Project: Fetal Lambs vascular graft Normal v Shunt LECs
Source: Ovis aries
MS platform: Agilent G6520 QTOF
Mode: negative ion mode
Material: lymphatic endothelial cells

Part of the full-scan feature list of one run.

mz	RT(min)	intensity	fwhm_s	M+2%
395.867	24.91	2.6e3	228	-
352.855	24.92	2.6e3	254	-
242.966	24.96	3.3e3	159	-
397.863	25.02	3.4e3	209	-
154.947	25.07	2.4e4	236	-
232.924	25.16	8.0e3	261	-
155.947	25.16	3.1e3	209	-
806.987	25.19	8.0e3	702	-
240.969	25.21	6.0e3	328	-
235.026	25.21	2.8e3	17	-
982.995	25.26	1.5e4	702	-
221.024	25.26	1.3e4	360	-
475.840	25.27	3.2e3	221	-
174.955	25.31	3.0e3	197	-
474.841	25.32	7.8e3	242	-
336.897	25.34	1.0e4	210	-
281.248	25.34	6.0e3	702	-
179.014	25.34	4.6e3	359	-
414.864	25.34	2.9e3	61	-
705.990	25.36	1.1e4	701	-
198.998	25.36	2.6e3	58	-
116.960	25.37	2.7e3	13	-
173.957	25.39	3.8e3	204	-
263.035	25.41	7.9e3	338	-
136.937	25.41	7.0e3	216	-
980.017	25.42	6.9e5	539	-
805.984	25.42	4.6e4	702	-
119.036	25.42	2.7e4	703	-
880.020	25.42	1.1e4	539	-
955.970	25.42	7.6e3	417	-
217.002	25.42	4.1e3	431	-
1030.011	25.42	3.9e3	677	-
412.828	25.42	3.2e3	130	-
983.995	25.42	2.9e3	133	-
605.996	25.42	2.5e3	164	-
116.973	25.52	3.0e3	6	-
116.960	25.64	3.2e3	92	-
414.863	25.66	2.7e3	6	-
179.014	25.72	4.4e3	311	-
199.000	25.74	2.4e3	16	-
279.233	25.79	3.1e3	30	-
474.841	25.94	8.4e3	77	-
412.827	25.94	3.2e3	41	-
414.870	25.94	2.7e3	8	-
121.029	26.07	7.0e3	108	-
194.938	26.09	3.3e3	69	-
475.841	26.09	3.2e3	74	-
198.998	26.09	3.0e3	15	-
414.869	26.11	3.1e3	6	-
456.831	26.24	3.5e3	77	-
476.839	26.31	2.7e3	76	-
398.862	26.36	3.0e3	76	-
396.863	26.44	1.1e4	77	-
534.807	26.44	4.1e3	74	-
414.867	26.44	3.1e3	37	-
165.018	26.46	5.4e3	106	-
258.920	26.46	4.4e3	82	-
397.863	26.52	3.8e3	76	-
412.828	26.52	3.0e3	37	-
173.957	26.61	4.3e3	103	-
352.856	26.62	3.4e3	81	-
335.901	26.62	3.3e3	78	-
172.958	26.64	3.7e4	97	-
336.898	26.64	1.2e4	78	20
156.946	26.66	3.0e3	100	-
136.937	26.69	8.4e3	100	-
155.947	26.71	3.8e3	94	-
199.000	26.71	3.5e3	58	-
354.954	26.71	3.3e3	78	-
154.947	26.72	3.0e4	101	-
232.924	26.72	1.1e4	132	-
292.891	26.72	1.0e4	84	-
310.901	26.74	3.9e3	55	-
174.955	26.74	3.7e3	96	-
249.018	26.76	5.8e3	72	-
370.868	26.76	2.9e3	81	-
433.295	26.87	4.3e3	42	-
199.170	26.89	3.2e3	21	-
225.010	26.91	3.3e3	9	-
194.937	26.91	2.5e3	20	-
235.181	26.92	3.6e3	27	-
265.148	26.97	3.5e4	9	6
439.112	26.97	3.0e3	9	-
227.201	26.97	2.9e3	14	-
311.168	27.01	6.0e3	16	10
248.973	27.02	3.4e4	20	-
325.185	27.02	3.0e3	26	-
256.236	27.04	2.5e3	24	-
235.020	27.17	2.7e3	17	-
235.024	28.01	2.5e3	12	-
235.023	28.36	2.8e3	15	-
235.022	28.74	3.0e3	8	-
207.009	29.11	5.8e3	557	-
279.232	29.32	5.4e3	164	-
171.138	29.52	2.5e3	166	-
325.184	30.17	2.7e3	117	-
300.989	30.24	3.3e3	14	-
235.002	30.32	2.8e3	8	-
235.020	30.64	2.5e3	7	-
249.014	30.76	7.6e3	239	-
